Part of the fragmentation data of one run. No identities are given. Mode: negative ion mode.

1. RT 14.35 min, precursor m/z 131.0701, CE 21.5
above 40% of base peak: 113.9250; 87.0438; 131.0702
10-40%: 99.9243; 85.0645
below 10%: 113.0227

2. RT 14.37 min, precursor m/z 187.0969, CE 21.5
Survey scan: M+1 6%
above 40% of base peak: 187.0969; 125.0959
below 10%: 159.8931; 158.8918; 70.8921; 143.8979; 142.8972; 126.0991; 143.0699; 59.0124; 169.0867; 143.1061

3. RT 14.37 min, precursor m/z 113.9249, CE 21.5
above 40% of base peak: 113.9249; 68.9943; 69.9976
10-40%: 97.9298

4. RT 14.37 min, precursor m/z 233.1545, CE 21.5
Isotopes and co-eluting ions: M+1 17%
above 40% of base peak: 233.1541
10-40%: 68.9579
below 10%: 68.9621; 159.0649; 188.9419; 83.0487; 97.0639; 189.0914; 68.9935

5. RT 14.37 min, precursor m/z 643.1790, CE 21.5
above 40% of base peak: 112.9843; 158.9745
10-40%: 115.9194; 100.9321; 68.9943
below 10%: 289.8951; 414.9320; 81.0100; 76.8843

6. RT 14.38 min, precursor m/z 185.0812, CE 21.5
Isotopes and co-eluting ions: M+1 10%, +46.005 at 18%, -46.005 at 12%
above 40% of base peak: 141.0910; 185.0814; 69.9112; 156.8936
10-40%: 140.8986; 125.0957; 123.0802
below 10%: 167.0695; 97.0644; 74.0511

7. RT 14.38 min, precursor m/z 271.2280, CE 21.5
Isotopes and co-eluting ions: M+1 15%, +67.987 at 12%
above 40% of base peak: 271.2280
below 10%: 59.0122

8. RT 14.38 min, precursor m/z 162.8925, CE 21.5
above 40% of base peak: 162.8927
10-40%: 119.0488; 118.9914

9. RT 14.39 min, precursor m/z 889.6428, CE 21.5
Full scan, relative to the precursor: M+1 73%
above 40% of base peak: 71.1744; 71.1786; 71.1818; 144.3450; 414.2267; 274.2374; 201.8970; 65.6175
10-40%: 196.4170; 114.4882; 167.3936

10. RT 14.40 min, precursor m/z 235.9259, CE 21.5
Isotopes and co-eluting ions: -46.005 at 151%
above 40% of base peak: 178.0402; 176.0243
10-40%: 103.9190; 174.0093; 91.9300; 145.9300; 117.0034; 194.0355; 66.0952
below 10%: 190.1270

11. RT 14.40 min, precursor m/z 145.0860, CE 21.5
above 40% of base peak: 115.9194
10-40%: 100.9323
below 10%: 116.9194; 83.0487; 101.0593; 99.9243; 145.0863; 101.9323; 99.0801; 116.9271

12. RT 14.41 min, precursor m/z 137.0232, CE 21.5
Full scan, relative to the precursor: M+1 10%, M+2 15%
above 40% of base peak: 68.9761
10-40%: 93.0331; 137.0229

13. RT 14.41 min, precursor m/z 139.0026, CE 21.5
above 40% of base peak: 139.0033; 111.0076
10-40%: 95.8760; 127.1472; 60.9082

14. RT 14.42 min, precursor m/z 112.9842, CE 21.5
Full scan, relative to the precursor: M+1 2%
above 40% of base peak: 68.9943
below 10%: 112.9842

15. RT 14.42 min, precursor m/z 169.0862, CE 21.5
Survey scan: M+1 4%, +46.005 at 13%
above 40% of base peak: 125.0959; 169.0859
10-40%: 71.0487
below 10%: 125.0594; 97.0644; 126.0991; 69.0329

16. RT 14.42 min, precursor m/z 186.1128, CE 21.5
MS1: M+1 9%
above 40% of base peak: 186.1127; 125.0960
below 10%: 158.8919; 142.8969; 68.0191; 142.0945; 169.0858; 142.1228; 143.0704

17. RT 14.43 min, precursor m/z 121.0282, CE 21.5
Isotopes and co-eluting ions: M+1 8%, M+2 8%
above 40% of base peak: 121.0282
10-40%: 70.3134
below 10%: 70.3090; 94.0283; 63.6934

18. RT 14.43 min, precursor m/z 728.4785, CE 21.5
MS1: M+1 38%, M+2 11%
above 40% of base peak: 158.9744
10-40%: 115.9195; 279.2327; 100.9323
below 10%: 470.1273; 53.0155; 115.8398

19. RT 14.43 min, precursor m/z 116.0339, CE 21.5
above 40% of base peak: 99.9243
below 10%: 100.9244; 97.9298

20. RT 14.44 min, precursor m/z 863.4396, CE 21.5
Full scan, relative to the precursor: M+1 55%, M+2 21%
above 40% of base peak: 555.2021; 771.4275; 579.2021
10-40%: 511.2118; 527.2061; 509.2005; 535.2117; 270.9655
below 10%: 453.2757; 316.9704; 452.2757; 533.1949; 255.2335; 207.8335

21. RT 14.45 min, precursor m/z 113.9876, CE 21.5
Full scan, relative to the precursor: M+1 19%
above 40% of base peak: 68.9943; 69.9976
10-40%: 113.9878; 97.9299
below 10%: 59.0486

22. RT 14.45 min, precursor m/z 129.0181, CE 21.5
above 40% of base peak: 85.0282; 129.0180; 99.9241
10-40%: 101.0230

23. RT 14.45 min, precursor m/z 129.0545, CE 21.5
above 40% of base peak: 85.0282; 129.0543
10-40%: 74.8785; 109.8772; 57.9601; 52.0692

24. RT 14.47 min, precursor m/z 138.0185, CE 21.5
above 40% of base peak: 138.0185
10-40%: 108.0204
below 10%: 111.0077; 105.0166; 81.9721

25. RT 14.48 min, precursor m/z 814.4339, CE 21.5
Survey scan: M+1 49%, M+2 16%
above 40% of base peak: 814.4333
10-40%: 754.3894; 796.4220; 70.9306
below 10%: 141.9592; 70.9263; 712.4938; 196.8937; 279.2342; 112.9847; 391.2255; 414.8498; 145.1718

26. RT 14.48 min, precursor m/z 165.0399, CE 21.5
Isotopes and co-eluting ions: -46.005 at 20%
above 40% of base peak: 149.0085; 165.0401
10-40%: 121.0283
below 10%: 121.0644; 93.0329; 66.9518; 53.0269

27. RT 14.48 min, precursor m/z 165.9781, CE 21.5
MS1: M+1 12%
above 40% of base peak: 165.9780
below 10%: 150.0074; 95.1257; 122.0595; 134.9066; 139.9577

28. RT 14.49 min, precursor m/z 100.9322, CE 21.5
above 40% of base peak: 100.9322
below 10%: 57.0330

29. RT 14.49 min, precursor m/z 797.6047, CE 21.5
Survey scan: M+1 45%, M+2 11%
above 40% of base peak: 737.5834; 288.2928
10-40%: 241.2170
below 10%: 466.2936; 81.9561

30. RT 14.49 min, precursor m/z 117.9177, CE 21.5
above 40% of base peak: 99.9244; 117.9179
10-40%: 100.9244; 71.0639
below 10%: 101.9225

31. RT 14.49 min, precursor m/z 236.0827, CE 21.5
above 40% of base peak: 178.0404; 176.0245
10-40%: 174.0090; 236.0832; 91.9299; 133.9771; 116.9137

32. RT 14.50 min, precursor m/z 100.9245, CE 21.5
above 40% of base peak: 100.9246
below 10%: 62.9058

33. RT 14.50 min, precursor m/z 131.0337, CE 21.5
above 40% of base peak: 87.0436; 113.9247; 131.0337
10-40%: 85.0643; 99.9245; 80.0166
below 10%: 109.0907

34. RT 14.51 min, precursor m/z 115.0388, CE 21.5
above 40% of base peak: 99.9243
10-40%: 68.9943; 97.9300
below 10%: 71.0487; 115.0387; 73.9315

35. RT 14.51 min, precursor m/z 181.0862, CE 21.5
above 40% of base peak: 181.0861
10-40%: 139.0751; 136.9823; 137.0587; 153.0907; 141.1251; 156.9310; 67.0408; 132.0557; 51.9034; 153.8596

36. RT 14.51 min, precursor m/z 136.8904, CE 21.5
above 40% of base peak: 136.8905
10-40%: 69.9887; 93.0330; 69.9844
below 10%: 98.0271; 56.0134

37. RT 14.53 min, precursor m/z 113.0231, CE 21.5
above 40% of base peak: 68.9942

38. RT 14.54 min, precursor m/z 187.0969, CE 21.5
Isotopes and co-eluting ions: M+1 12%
above 40% of base peak: 187.0969; 125.0959
below 10%: 159.8927; 70.8909; 143.8978; 158.8922; 142.8973; 126.0993; 143.1070; 169.0492

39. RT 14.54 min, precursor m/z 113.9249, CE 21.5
above 40% of base peak: 113.9249; 68.9942; 69.9976
10-40%: 97.9299
below 10%: 91.0955; 109.1155; 75.0491

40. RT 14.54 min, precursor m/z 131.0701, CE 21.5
above 40% of base peak: 87.0437; 113.9249; 131.0701; 85.0645
10-40%: 99.9244; 54.9967; 95.0473

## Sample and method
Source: Solanum lycopersicum
Instrument: Thermo Q Exactive Plus Orbitrap
Material: roots
Strain: Moneymaker
Extract: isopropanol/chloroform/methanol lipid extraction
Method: C30 reversed phase, negative mode
Treatment: hypoxia (48 h waterlogging)
Dataset: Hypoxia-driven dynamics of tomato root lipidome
